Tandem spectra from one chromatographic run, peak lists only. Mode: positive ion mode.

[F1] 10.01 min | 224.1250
ProductMz | I
177.9476 | 2
182.9179 | 11
192.0042 | 6
192.9392 | 7
193.0198 | 1
224.1263 | 100

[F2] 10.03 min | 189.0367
ProductMz | I
57.0676 | 30
73.0650 | 47
83.0810 | 56
84.9566 | 69
86.9736 | 95
93.0689 | 43
99.0116 | 88
112.9701 | 53
112.9871 | 100
114.9145 | 23
116.9060 | 23
117.0674 | 34
127.0037 | 35
130.9713 | 50
140.9665 | 60
152.9093 | 56
156.9492 | 20
157.9603 | 29
161.0938 | 23
172.9868 | 70
178.0087 | 21
187.0439 | 20

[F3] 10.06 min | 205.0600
ProductMz | I
75.0273 | 50
84.9591 | 53
118.9161 | 14
122.9684 | 26
126.9442 | 17
128.9457 | 22
128.9648 | 18
129.0231 | 27
140.9233 | 15
140.9581 | 31
152.9773 | 19
154.9742 | 100
156.9888 | 25
168.9907 | 34
172.9264 | 19
172.9847 | 86
176.9116 | 19
177.0222 | 14
186.9969 | 14
187.0231 | 12
188.9664 | 12
189.0092 | 21

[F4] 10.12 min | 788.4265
ProductMz | I
335.1833 | 2
589.3427 | 3
623.3533 | 3
651.5815 | 3
732.1868 | 2
741.2066 | 5
745.4197 | 1
748.7658 | 5
760.1119 | 5
763.0182 | 5
765.4406 | 5
769.2967 | 4
774.0880 | 5
774.8230 | 2
777.6164 | 5
777.6871 | 3
783.5124 | 4
783.7812 | 6
784.7867 | 5
785.6579 | 5
785.7193 | 4
788.4233 | 100

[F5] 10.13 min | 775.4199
ProductMz | I
673.3994 | 5
695.4951 | 5
749.0655 | 5
760.8452 | 5
763.1886 | 5
764.3392 | 5
767.8248 | 5
769.0554 | 5
769.1033 | 6
769.7827 | 5
770.8309 | 5
770.8978 | 6
771.4237 | 5
771.5193 | 6
772.0073 | 5
772.3771 | 5
773.0301 | 8
773.1093 | 6
773.3135 | 6
773.6595 | 6
773.8662 | 6
775.4235 | 100

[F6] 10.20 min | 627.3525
ProductMz | I
79.0542 | 4
81.0323 | 15
81.0677 | 4
83.0492 | 27
97.0649 | 4
105.0716 | 7
111.0781 | 4
113.0568 | 4
120.0657 | 3
125.0596 | 5
141.0919 | 4
149.0950 | 4
157.0966 | 3
168.0927 | 6
178.0994 | 4
180.1103 | 4
193.1212 | 5
197.1144 | 5
245.1523 | 3
263.1551 | 4
307.1898 | 4
627.3530 | 100

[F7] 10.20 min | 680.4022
ProductMz | I
111.0771 | 4
123.0817 | 4
151.1104 | 2
460.5208 | 6
536.8166 | 2
605.3593 | 5
624.6440 | 2
661.2018 | 6
662.1516 | 6
674.7384 | 6
674.9729 | 6
675.9952 | 5
677.0538 | 8
677.5853 | 2
677.6621 | 7
678.2834 | 6
678.4013 | 11
678.5255 | 2
678.6913 | 7
678.7537 | 7
678.8488 | 6
680.4014 | 100

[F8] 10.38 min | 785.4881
ProductMz | I
711.4625 | 9
743.8732 | 9
765.5035 | 9
774.1907 | 9
778.0128 | 9
778.4658 | 9
779.4017 | 9
779.6213 | 9
780.7270 | 13
781.2983 | 9
781.7442 | 11
781.9877 | 11
782.2051 | 9
782.3658 | 10
783.0374 | 17
783.0783 | 17
783.1981 | 20
783.3503 | 15
783.4780 | 12
783.5975 | 19
783.8257 | 10
785.4896 | 100

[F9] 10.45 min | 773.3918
ProductMz | I
83.0477 | 10
707.1857 | 10
711.0084 | 10
731.5074 | 11
739.9238 | 10
740.9088 | 10
742.3690 | 10
754.7710 | 10
761.8204 | 10
762.4438 | 10
766.6979 | 11
767.1511 | 10
767.7314 | 10
767.8053 | 13
768.7225 | 12
769.5582 | 10
769.9554 | 10
770.1531 | 10
770.3126 | 13
770.8016 | 10
771.8525 | 20
773.3849 | 100

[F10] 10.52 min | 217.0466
ProductMz | I
67.0543 | 36
68.9650 | 33
118.9500 | 8
120.9864 | 36
121.0131 | 2
125.0251 | 32
136.9465 | 16
138.9634 | 50
141.0554 | 4
152.9786 | 83
153.0247 | 5
159.0327 | 20
166.9933 | 100
180.9699 | 46
182.9377 | 17
184.8313 | 36
188.9654 | 18
190.0502 | 5
203.9950 | 6

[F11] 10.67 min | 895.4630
ProductMz | I
581.1796 | 5
779.8870 | 6
796.1168 | 3
837.1112 | 6
850.3933 | 6
860.0869 | 6
861.8635 | 5
882.4599 | 6
886.0162 | 6
890.1784 | 6
890.9449 | 6
891.2281 | 6
892.4698 | 6
892.4948 | 6
892.6553 | 4
892.9067 | 7
893.1874 | 7
893.4703 | 6
893.5992 | 6
893.6658 | 3
893.8546 | 12
895.4725 | 100

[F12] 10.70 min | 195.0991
ProductMz | I
55.0178 | 2
58.9409 | 18
84.9591 | 100
95.0819 | 2
97.0292 | 26
122.0560 | 15
130.9433 | 8
144.9623 | 21
146.9999 | 7
147.0655 | 3
148.9648 | 3
152.1305 | 33
162.9662 | 35
165.8504 | 5
177.0323 | 24
177.1252 | 49

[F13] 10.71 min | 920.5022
ProductMz | I
761.3942 | 10
814.3035 | 8
832.5285 | 10
836.8088 | 10
838.4637 | 10
888.7460 | 10
892.3718 | 10
894.1757 | 10
904.7982 | 10
907.8157 | 7
908.6815 | 10
911.7300 | 10
912.1807 | 10
913.0261 | 8
915.7835 | 10
916.5509 | 10
916.7467 | 8
917.5966 | 10
917.6829 | 12
918.3062 | 11
918.6921 | 8
920.5031 | 100

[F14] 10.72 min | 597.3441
ProductMz | I
539.2153 | 6
550.1125 | 6
555.7529 | 6
571.1821 | 6
572.7673 | 6
573.5112 | 6
573.6413 | 6
580.8699 | 6
581.3627 | 6
581.5598 | 6
591.7520 | 6
591.8720 | 7
592.2655 | 6
592.6245 | 5
593.2699 | 6
593.8427 | 6
594.4982 | 6
594.7990 | 6
595.1042 | 6
595.2072 | 4
595.7770 | 6
597.3418 | 100

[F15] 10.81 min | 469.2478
ProductMz | I
133.0848 | 3
188.1073 | 2
386.9626 | 1
410.4506 | 1
461.2681 | 5
461.7583 | 3
469.2480 | 100

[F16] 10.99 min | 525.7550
ProductMz | I
83.0480 | 2
145.0163 | 4
189.0432 | 4
233.0681 | 13
277.0947 | 12
278.0933 | 3
303.1065 | 2
392.1873 | 3
414.1953 | 4
427.2056 | 4
458.2248 | 3
458.7233 | 4
480.2369 | 15
480.5090 | 2
480.7409 | 6
481.2314 | 3
502.2502 | 100
502.7553 | 48
503.2562 | 13

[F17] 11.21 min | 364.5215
ProductMz | I
67.0159 | 13
73.0263 | 33
89.0573 | 79
90.0605 | 42
131.0231 | 10
133.0868 | 65
145.0153 | 30
171.1168 | 23
186.1399 | 18
189.0563 | 9
220.0793 | 15
233.0609 | 11
240.1110 | 14
262.1261 | 68
284.1378 | 100
284.9399 | 8
285.1413 | 27
306.1499 | 26
328.1630 | 50
349.8492 | 37
350.1816 | 38

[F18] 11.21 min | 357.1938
ProductMz | I
86.0165 | 14
89.0597 | 100
102.0433 | 18
108.0330 | 21
122.0557 | 10
130.0472 | 6
131.0592 | 65
133.0841 | 8
144.0866 | 11
152.0603 | 49
161.0632 | 9
166.0832 | 16
174.0712 | 56
196.0845 | 12
218.0988 | 12
233.0672 | 9
240.1087 | 6
261.8408 | 14
262.1216 | 5
277.0966 | 9
284.1401 | 7
325.1834 | 9

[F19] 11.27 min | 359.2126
ProductMz | I
133.0817 | 84
177.1125 | 72
188.1039 | 100
199.1255 | 42
201.1283 | 62
210.1195 | 57
232.1235 | 86
243.1246 | 66
243.1505 | 52
305.1685 | 32
323.8519 | 70
329.8482 | 42
338.8290 | 23

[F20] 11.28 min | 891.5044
ProductMz | I
806.3344 | 5
860.9136 | 5
861.1369 | 5
875.9056 | 5
876.8052 | 5
880.7020 | 5
882.0059 | 5
882.2209 | 6
883.4037 | 5
883.7444 | 5
885.5223 | 5
886.3051 | 5
886.7106 | 5
887.5208 | 5
888.0217 | 5
888.1647 | 6
888.2293 | 6
888.6848 | 5
889.4020 | 5
889.6919 | 5
889.9045 | 11
891.5076 | 100

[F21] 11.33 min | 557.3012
ProductMz | I
89.0585 | 2
262.1286 | 1
481.2637 | 1
499.2479 | 1
518.3484 | 1
539.3030 | 2
549.3179 | 4
557.2997 | 100

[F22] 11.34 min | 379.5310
ProductMz | I
61.0388 | 24
67.0157 | 36
89.0595 | 100
125.0603 | 30
131.0554 | 27
134.0901 | 16
167.0988 | 18
175.0563 | 27
177.1075 | 16
189.0423 | 68
196.0876 | 22
233.0674 | 68
240.1110 | 30
262.1276 | 49
278.1013 | 17
321.1151 | 59
328.1638 | 48
335.1617 | 34
347.1549 | 19
364.8547 | 57
365.1394 | 31
371.1793 | 26

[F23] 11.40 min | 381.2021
ProductMz | I
61.0253 | 17
67.0143 | 28
89.0600 | 59
102.0691 | 76
133.0862 | 61
154.0722 | 19
166.0859 | 100
199.1255 | 42
200.1269 | 36
221.9906 | 20
227.1065 | 31
233.1581 | 20
243.1505 | 20
254.1450 | 56
258.1453 | 69
265.1627 | 78
302.1761 | 24
316.8511 | 33
330.8954 | 42
351.8658 | 17
362.9135 | 20
376.1031 | 31

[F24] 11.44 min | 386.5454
ProductMz | I
64.0064 | 94
73.0637 | 14
80.0546 | 13
86.0200 | 20
89.0586 | 84
113.0595 | 16
131.0586 | 100
133.0856 | 31
146.0705 | 23
152.0589 | 45
153.0589 | 13
166.0848 | 15
174.0733 | 89
175.0534 | 13
196.0805 | 28
197.0909 | 20
219.1021 | 21
240.1110 | 16
262.1247 | 28
284.1371 | 15
292.1301 | 17
337.1656 | 14

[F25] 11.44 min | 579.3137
ProductMz | I
284.1313 | 1
549.3132 | 1
571.3271 | 1
574.4777 | 2
579.3132 | 100

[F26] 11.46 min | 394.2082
ProductMz | I
57.0313 | 2
67.0158 | 2
89.0589 | 18
111.0411 | 2
131.0259 | 1
131.0658 | 3
218.0978 | 4
233.0691 | 2
247.1037 | 2
262.1239 | 3
271.1353 | 4
277.0925 | 2
284.1339 | 3
303.1096 | 3
306.1448 | 6
306.1585 | 4
321.1186 | 2
352.8425 | 2
365.1521 | 2
366.1441 | 1
375.1203 | 2
394.2065 | 100

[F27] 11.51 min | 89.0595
ProductMz | I
56.9420 | 100
60.9841 | 59
69.9074 | 15
71.9321 | 17
72.9354 | 59
84.9486 | 20

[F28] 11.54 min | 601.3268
ProductMz | I
89.0606 | 1
254.1388 | 2
309.1883 | 1
377.7204 | 1
465.5593 | 2
498.9587 | 1
593.3429 | 2
601.3268 | 100

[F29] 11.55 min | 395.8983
ProductMz | I
89.0579 | 1
124.0762 | 1
133.0837 | 1
166.0921 | 1
175.0908 | 1
177.1118 | 3
199.1154 | 1
210.1141 | 1
221.1336 | 1
232.1238 | 1
243.1482 | 2
254.1346 | 1
287.1636 | 1
301.8321 | 1
381.2194 | 3
389.2390 | 1
395.8978 | 100

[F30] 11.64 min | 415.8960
ProductMz | I
64.0084 | 12
73.0639 | 11
86.0201 | 7
87.0397 | 8
89.0594 | 100
109.0202 | 6
122.0576 | 10
130.0445 | 17
131.0602 | 52
133.0866 | 24
152.0600 | 18
174.0729 | 20
175.0859 | 12
177.1117 | 14
196.0847 | 46
205.0865 | 11
218.0993 | 13
262.1235 | 9
284.1347 | 10
350.1772 | 8
380.6959 | 6
381.1926 | 8

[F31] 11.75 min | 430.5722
ProductMz | I
64.0081 | 9
73.0641 | 12
89.0600 | 100
90.0627 | 12
93.0668 | 11
102.0424 | 11
102.0680 | 10
117.0502 | 12
129.0525 | 12
130.0464 | 15
131.0585 | 80
133.0865 | 30
146.0721 | 25
152.0587 | 14
174.0727 | 39
177.1117 | 15
196.0842 | 17
240.1137 | 17
262.1078 | 11
328.1567 | 12
350.1764 | 14
391.1615 | 12

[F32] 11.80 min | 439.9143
ProductMz | I
89.0597 | 52
133.0855 | 100
177.1115 | 89
188.0997 | 60
210.1112 | 42
221.1375 | 43
243.1490 | 41
254.1414 | 38
433.2653 | 35

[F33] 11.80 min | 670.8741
ProductMz | I
89.0597 | 1
670.8746 | 100

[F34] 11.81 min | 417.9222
ProductMz | I
80.0523 | 1
89.0580 | 2
102.0665 | 1
124.0799 | 2
126.9781 | 1
133.0833 | 1
155.0985 | 1
177.1103 | 2
190.1173 | 1
199.1265 | 5
221.1381 | 13
222.1415 | 1
243.1507 | 9
265.1635 | 4
287.1722 | 1
294.8513 | 2
324.1957 | 1
353.2101 | 2
353.8490 | 1
403.2434 | 1
415.2515 | 1
417.9213 | 100

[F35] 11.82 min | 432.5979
ProductMz | I
71.0483 | 7
80.0517 | 13
89.0602 | 33
124.0826 | 25
133.0852 | 39
135.0873 | 7
155.1004 | 31
168.1110 | 13
177.1124 | 67
195.1209 | 9
199.1247 | 100
221.1373 | 84
243.1507 | 84
265.1632 | 52
279.8372 | 7
287.1791 | 46
309.1902 | 24
310.1967 | 7
353.2128 | 8
353.8816 | 11
375.2279 | 14
397.2446 | 10

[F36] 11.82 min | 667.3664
ProductMz | I
196.0882 | 1
240.1161 | 1
254.1428 | 1
353.2191 | 1
492.2886 | 1
606.7492 | 1
630.7776 | 1
635.3657 | 1
646.2720 | 1
658.3514 | 1
658.8401 | 1
659.3840 | 2
661.2646 | 1
663.9595 | 1
665.2091 | 1
665.2653 | 2
665.7097 | 2
667.3663 | 100

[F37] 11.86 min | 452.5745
ProductMz | I
68.0178 | 11
80.0545 | 4
89.0593 | 100
133.0847 | 25
144.0770 | 11
159.1018 | 4
166.0913 | 9
177.1099 | 7
196.0853 | 13
210.1149 | 8
221.1337 | 3
227.0986 | 5
294.1002 | 10
321.1192 | 10
353.1852 | 5
409.1698 | 5
410.1767 | 4
437.8922 | 28
438.2342 | 23
450.9574 | 6

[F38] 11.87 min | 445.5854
ProductMz | I
64.0069 | 7
73.0632 | 5
86.0158 | 7
87.0159 | 7
89.0592 | 100
102.0656 | 7
102.1237 | 5
117.0899 | 13
124.0822 | 6
130.0461 | 7
131.0598 | 50
133.0866 | 28
134.0885 | 6
144.0693 | 5
152.0596 | 25
166.0900 | 13
174.0725 | 27
190.0954 | 13
196.0844 | 32
240.1151 | 5
306.1472 | 4
372.1807 | 4

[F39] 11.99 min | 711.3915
ProductMz | I
89.0580 | 1
89.0686 | 1
277.9478 | 1
584.3217 | 1
615.3542 | 1
653.3422 | 2
681.3843 | 1
681.8991 | 1
682.6025 | 1
688.4002 | 1
703.4171 | 1
705.5590 | 1
706.6208 | 2
707.0265 | 2
708.6146 | 2
708.9970 | 2
711.3916 | 100

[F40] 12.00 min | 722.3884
ProductMz | I
83.0484 | 1
110.0673 | 2
133.0849 | 2
311.1924 | 1
538.1489 | 1
625.6108 | 2
654.0161 | 1
692.4160 | 10
692.9170 | 8
693.6316 | 1
700.3627 | 1
701.9597 | 2
710.1330 | 2
713.3778 | 1
717.5829 | 2
719.1800 | 2
719.2337 | 4
719.5057 | 2
719.6210 | 3
720.0849 | 2
720.7299 | 2
722.3858 | 100

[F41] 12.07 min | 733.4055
ProductMz | I
115.0769 | 1
210.1169 | 1
221.1430 | 1
309.1816 | 1
561.0135 | 1
689.5609 | 1
703.4069 | 2
704.4085 | 1
716.0995 | 2
716.1832 | 1
719.1510 | 2
725.9113 | 1
726.1115 | 2
727.2908 | 1
727.9421 | 2
730.1110 | 2
731.0273 | 2
733.4055 | 100

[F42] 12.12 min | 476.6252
ProductMz | I
73.0634 | 13
89.0595 | 30
102.0674 | 23
117.0902 | 13
124.0819 | 16
133.0850 | 62
175.0948 | 13
177.1112 | 91
199.1251 | 41
221.1368 | 100
243.1511 | 95
265.1649 | 76
287.1763 | 37
309.1903 | 35
309.6956 | 22
331.2061 | 15
353.7099 | 12
375.7319 | 13
397.2444 | 13
420.2599 | 12
432.9314 | 12
441.2710 | 11

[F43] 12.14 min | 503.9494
ProductMz | I
64.0079 | 4
71.0456 | 3
73.0634 | 9
87.0434 | 5
89.0589 | 100
102.0635 | 4
117.0519 | 2
117.0906 | 6
130.0461 | 11
131.0605 | 45
133.0855 | 39
144.0777 | 5
146.0691 | 7
152.0614 | 9
174.0731 | 6
177.1117 | 13
196.0857 | 17
218.0916 | 3
239.1059 | 4
284.1400 | 4
336.1600 | 5
417.2161 | 3

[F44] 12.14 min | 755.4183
ProductMz | I
599.3616 | 1
644.7463 | 1
725.4164 | 4
725.9350 | 1
739.7687 | 2
747.4340 | 1
755.4163 | 100

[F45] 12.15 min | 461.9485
ProductMz | I
89.0583 | 4
133.0865 | 6
146.0941 | 3
155.0925 | 2
161.1212 | 2
177.1118 | 2
199.1230 | 5
221.1345 | 2
243.1516 | 10
265.1628 | 3
266.1714 | 1
309.1890 | 2
318.9312 | 1
331.2073 | 2
420.2541 | 1
420.8001 | 1
441.2587 | 1
457.7485 | 2
458.2644 | 1
459.2747 | 1
460.2808 | 1
461.9487 | 100

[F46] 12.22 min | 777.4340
ProductMz | I
89.0613 | 1
133.0824 | 1
177.1133 | 1
284.1404 | 1
309.1829 | 1
541.2469 | 1
562.3211 | 1
725.4169 | 1
733.3868 | 1
737.4396 | 1
747.4230 | 2
747.9387 | 2
758.6300 | 1
766.5437 | 2
769.9329 | 1
770.1871 | 2
774.8790 | 1
777.4309 | 100

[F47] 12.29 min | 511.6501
ProductMz | I
73.0304 | 3
133.0862 | 36
177.1120 | 5
221.1367 | 4
243.0520 | 6
243.1482 | 9
265.1635 | 13
331.2021 | 14
415.2588 | 5
441.7719 | 3
476.8431 | 3
505.9713 | 100
506.1003 | 6
506.3088 | 65

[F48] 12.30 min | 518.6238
ProductMz | I
89.0574 | 3
130.0424 | 1
152.0573 | 2
221.1380 | 1
263.1309 | 3
277.8121 | 1
284.1425 | 1
309.1871 | 1
353.2207 | 1
462.1922 | 2
504.2734 | 1
504.7686 | 2
505.9758 | 1
518.6252 | 100

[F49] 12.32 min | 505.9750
ProductMz | I
102.0680 | 2
133.0847 | 4
134.0870 | 1
155.0988 | 2
175.0962 | 1
177.1103 | 2
199.1260 | 5
221.1367 | 2
233.8723 | 1
236.1503 | 1
243.1500 | 4
254.1433 | 1
265.1627 | 4
287.1762 | 1
353.2108 | 1
353.7191 | 1
367.8885 | 1
374.2203 | 1
397.7454 | 1
441.2673 | 1
503.3125 | 1
505.9745 | 100

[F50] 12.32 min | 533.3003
ProductMz | I
73.0642 | 1
85.9917 | 1
89.0585 | 1
115.0707 | 1
133.0876 | 1
177.1104 | 1
233.7839 | 2
265.1638 | 1
378.2977 | 1
474.8725 | 1
503.9564 | 2
513.9616 | 1
521.1978 | 1
533.2994 | 100

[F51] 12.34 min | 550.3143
ProductMz | I
87.0437 | 1
89.0589 | 2
144.0744 | 2
188.1014 | 2
210.1102 | 1
221.1360 | 1
232.1283 | 1
235.7932 | 1
276.1504 | 1
280.1509 | 1
320.1836 | 1
415.2531 | 1
463.2722 | 1
520.9984 | 1
521.3257 | 1
535.6554 | 1
550.3139 | 100

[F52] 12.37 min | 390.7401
ProductMz | I
80.0521 | 2
89.0584 | 7
124.0796 | 3
133.0836 | 8
134.0887 | 3
168.1078 | 2
177.1099 | 15
200.1275 | 2
221.1390 | 13
233.9072 | 3
243.1479 | 3
265.1663 | 13
279.8450 | 5
280.1654 | 3
287.1725 | 3
309.1890 | 4
323.8642 | 3
353.2126 | 3
353.7233 | 3
360.8811 | 2
375.2333 | 2
390.7387 | 100

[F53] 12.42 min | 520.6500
ProductMz | I
89.0582 | 3
133.0868 | 4
177.1104 | 3
199.1234 | 4
212.1278 | 1
219.1220 | 1
221.1392 | 3
243.1489 | 4
265.1622 | 4
287.1768 | 1
288.1533 | 1
375.2211 | 1
397.2441 | 2
441.2599 | 1
441.7724 | 1
485.2896 | 1
520.6498 | 100

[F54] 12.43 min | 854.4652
ProductMz | I
764.7198 | 2
782.3564 | 1
824.4917 | 7
825.0000 | 3
825.5059 | 1
848.1157 | 2
851.9686 | 2
852.2192 | 2
852.6880 | 2
852.8020 | 1
854.4630 | 100

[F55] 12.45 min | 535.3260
ProductMz | I
89.0574 | 2
124.0801 | 1
133.0864 | 1
175.0967 | 1
177.1116 | 4
178.1141 | 1
199.1267 | 1
221.1388 | 4
243.1522 | 2
265.1661 | 2
287.1776 | 1
309.1858 | 1
323.8662 | 2
353.2184 | 1
417.6765 | 1
441.2647 | 1
441.7644 | 1
463.2745 | 1
463.8216 | 1
485.3031 | 1
521.3157 | 1
535.3253 | 100

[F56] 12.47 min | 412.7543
ProductMz | I
80.0549 | 2
89.0579 | 2
133.0875 | 10
159.1342 | 2
168.1022 | 2
175.0954 | 2
177.1127 | 6
199.1249 | 8
221.1404 | 4
222.1374 | 3
243.1493 | 5
251.1568 | 2
265.1641 | 8
279.8360 | 4
287.1756 | 2
287.2234 | 3
309.1857 | 4
323.8630 | 7
353.2180 | 3
364.2216 | 2
371.2202 | 2
412.7541 | 100

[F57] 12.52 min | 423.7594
ProductMz | I
80.0540 | 1
89.0593 | 2
133.0861 | 3
177.1134 | 5
190.1177 | 1
199.1237 | 6
221.1382 | 3
243.1476 | 1
265.1631 | 6
279.8389 | 1
280.1780 | 2
286.1940 | 2
287.1773 | 2
287.1915 | 2
309.1899 | 9
323.8726 | 4
339.2145 | 1
353.2151 | 2
390.4193 | 1
411.9143 | 1
412.2564 | 2
423.7589 | 100

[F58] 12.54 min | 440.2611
ProductMz | I
89.0595 | 2
124.0783 | 2
133.0859 | 3
155.0975 | 2
177.1130 | 5
199.1244 | 3
221.1393 | 5
243.1558 | 3
265.1640 | 3
287.1730 | 2
298.1673 | 2
301.8410 | 3
314.9379 | 2
326.1942 | 2
370.2283 | 2
405.2320 | 2
435.0148 | 2
435.2722 | 9
435.5175 | 4
435.7661 | 4
436.0093 | 2
440.2605 | 100

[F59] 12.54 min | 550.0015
ProductMz | I
89.0587 | 1
117.0892 | 1
133.0835 | 2
155.0967 | 2
177.1095 | 1
222.1368 | 1
243.1527 | 5
264.1540 | 1
265.1699 | 1
280.1819 | 1
331.1983 | 1
353.2189 | 1
397.2424 | 1
419.2552 | 1
441.2623 | 1
463.2826 | 1
485.8023 | 1
507.3023 | 1
529.3210 | 1
535.6537 | 1
540.3221 | 1
549.9999 | 100

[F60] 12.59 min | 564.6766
ProductMz | I
73.0297 | 1
89.0557 | 1
117.0899 | 1
131.0690 | 1
133.0827 | 2
139.0767 | 1
177.1132 | 1
199.1265 | 3
221.1375 | 2
222.1366 | 1
243.1536 | 1
353.2189 | 1
375.2269 | 2
375.7219 | 1
397.2433 | 2
485.2981 | 1
507.3125 | 1
507.8097 | 1
529.3170 | 1
549.9872 | 1
558.9894 | 1
564.6747 | 100

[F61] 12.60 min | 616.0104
ProductMz | I
177.1119 | 1
232.1210 | 1
263.1531 | 1
357.8643 | 1
553.5359 | 1
567.7401 | 1
598.1870 | 1
600.6550 | 1
603.2985 | 1
609.3417 | 1
609.6470 | 1
610.0126 | 1
612.3533 | 1
612.4048 | 1
616.0084 | 100

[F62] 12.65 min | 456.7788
ProductMz | I
89.0588 | 3
133.0853 | 3
146.0916 | 3
155.0976 | 2
177.1110 | 3
190.1207 | 1
199.1227 | 1
221.1392 | 3
243.1499 | 6
265.1645 | 5
279.8386 | 4
280.1671 | 1
295.1813 | 1
295.7493 | 1
323.8641 | 2
324.2189 | 1
338.8740 | 1
353.2181 | 3
367.8887 | 1
382.8986 | 2
452.5140 | 1
456.7778 | 100

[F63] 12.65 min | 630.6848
ProductMz | I
73.0284 | 1
133.0876 | 1
494.4037 | 1
542.3234 | 1
586.3524 | 1
610.3711 | 1
615.9948 | 1
624.3517 | 1
625.0133 | 1
630.6844 | 100

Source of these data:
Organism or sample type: Mus musculus
Acquired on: 6545 Q-TOF LC/MS
Treatment: LPS-induced ARDS, no EV
Extract: chloroform-methanol-water (1:3:1)
Health: ARDS model
Latitude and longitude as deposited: 40.00 N, 83.02 W
Material: bronchoalveolar lavage fluid
Study: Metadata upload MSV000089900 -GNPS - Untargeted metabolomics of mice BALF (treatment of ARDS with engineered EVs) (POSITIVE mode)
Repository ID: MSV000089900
